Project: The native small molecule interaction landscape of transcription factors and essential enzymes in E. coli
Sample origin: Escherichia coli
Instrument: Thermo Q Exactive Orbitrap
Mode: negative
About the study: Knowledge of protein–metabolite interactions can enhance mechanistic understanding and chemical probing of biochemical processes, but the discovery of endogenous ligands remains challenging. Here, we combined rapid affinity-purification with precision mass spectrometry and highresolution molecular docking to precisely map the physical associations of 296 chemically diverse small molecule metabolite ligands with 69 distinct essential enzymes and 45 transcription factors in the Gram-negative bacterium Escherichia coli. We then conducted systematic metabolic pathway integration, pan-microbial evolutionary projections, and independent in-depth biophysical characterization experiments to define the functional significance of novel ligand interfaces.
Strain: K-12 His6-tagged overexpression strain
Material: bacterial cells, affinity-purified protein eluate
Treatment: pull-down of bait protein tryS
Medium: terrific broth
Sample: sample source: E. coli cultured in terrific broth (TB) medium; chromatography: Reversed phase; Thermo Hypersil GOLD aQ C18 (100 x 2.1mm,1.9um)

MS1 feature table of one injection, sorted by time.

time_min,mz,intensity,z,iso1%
7.83,245.030,5.1e4,-,-
7.87,240.058,1.1e5,-,-
7.87,345.246,8.6e4,-,-
7.87,167.037,8.0e4,-,-
7.87,293.124,5.9e4,-,-
7.87,224.027,5.9e4,-,-
7.87,247.082,5.8e4,-,-
7.87,230.945,5.6e4,-,-
7.87,407.229,5.1e4,-,-
7.87,261.098,5.0e4,-,-
7.87,257.066,4.8e4,-,-
7.87,201.039,4.8e4,-,-
7.87,231.050,4.5e4,-,-
7.87,393.213,4.4e4,-,-
7.87,471.260,4.2e4,-,-
7.87,247.118,4.0e4,-,-
7.87,136.990,3.9e4,-,-
7.87,158.081,3.7e4,-,-
7.89,315.075,1.3e5,-,-
7.89,317.037,7.3e4,-,-
7.89,200.055,7.1e4,-,-
7.89,202.071,5.5e4,-,-
7.89,261.189,5.1e4,-,-
7.89,551.176,4.2e4,-,-
7.89,125.096,4.2e4,-,-
7.89,196.884,4.0e4,-,-
7.89,285.171,3.6e4,-,-
7.95,197.117,4.8e4,-,-
8.01,125.899,1.0e5,-,-
8.01,235.133,6.1e4,-,-
8.01,493.425,6.0e4,-,-
8.01,138.018,4.3e4,-,-
8.03,389.076,8.2e4,-,-
8.03,189.076,4.7e4,-,-
8.05,481.426,1.0e5,-,-
8.05,244.997,7.4e4,-,-
8.05,136.990,4.7e4,-,-
8.05,170.118,4.7e4,-,-
8.05,265.033,4.2e4,-,-
8.05,327.108,3.8e4,-,-
8.07,369.301,7.5e4,-,-
8.07,232.924,5.8e4,-,-
8.11,295.118,4.8e4,-,-
8.13,125.899,1.0e5,-,-
8.13,231.123,4.2e4,-,-
8.15,551.467,7.5e4,-,-
8.15,181.086,5.0e4,-,-
8.17,220.146,1.0e5,-,-
8.17,275.204,7.6e4,-,-
8.19,475.178,5.5e4,-,-
8.19,397.186,5.3e4,-,-
8.19,171.084,5.2e4,-,-
8.19,125.096,4.9e4,-,-
8.23,373.045,9.1e4,-,-
8.23,152.985,4.5e4,-,-
8.23,325.201,4.1e4,-,-
8.25,237.113,6.9e4,-,-
8.25,401.218,5.6e4,-,-
8.25,305.124,5.6e4,-,-
8.25,244.119,5.5e4,-,-
8.25,261.098,5.4e4,-,-
8.25,381.337,4.7e4,-,-
8.27,450.223,6.8e4,-,-
8.27,242.111,6.5e4,-,-
8.27,182.045,6.1e4,-,-
8.29,447.205,4.9e4,-,-
8.31,125.898,7.5e4,-,-
8.31,257.066,5.7e4,-,-
8.33,177.040,1.3e5,-,-
8.33,261.134,1.0e5,-,-
8.33,216.087,6.3e4,-,-
8.33,226.072,5.9e4,-,-
8.33,375.166,5.7e4,-,-
8.35,523.473,1.1e5,-,-
8.35,383.171,5.8e4,-,-
8.35,169.016,5.7e4,-,-
8.35,172.141,5.4e4,-,-
8.37,397.332,9.6e4,-,-
8.37,429.212,7.5e4,-,-
8.37,328.276,7.1e4,-,-
8.37,385.223,6.6e4,-,-
8.37,244.997,6.0e4,-,-
8.39,341.251,8.9e4,-,-
8.39,151.075,8.4e4,-,-
8.41,195.102,9.8e4,-,-
8.41,339.145,8.2e4,-,-
8.41,191.107,8.0e4,-,-
8.41,289.220,7.8e4,-,-
8.41,297.170,7.6e4,-,-
8.41,339.181,7.2e4,-,-
8.41,274.137,7.0e4,-,-
8.41,243.051,6.5e4,-,-
8.41,125.096,5.6e4,-,-
8.43,355.339,9.0e4,-,-
8.43,341.288,7.0e4,-,-
8.43,403.234,6.4e4,-,-
8.44,141.091,8.8e4,-,-
8.44,413.218,8.4e4,-,-
8.46,445.260,9.9e4,-,-
8.46,199.133,9.3e4,-,-
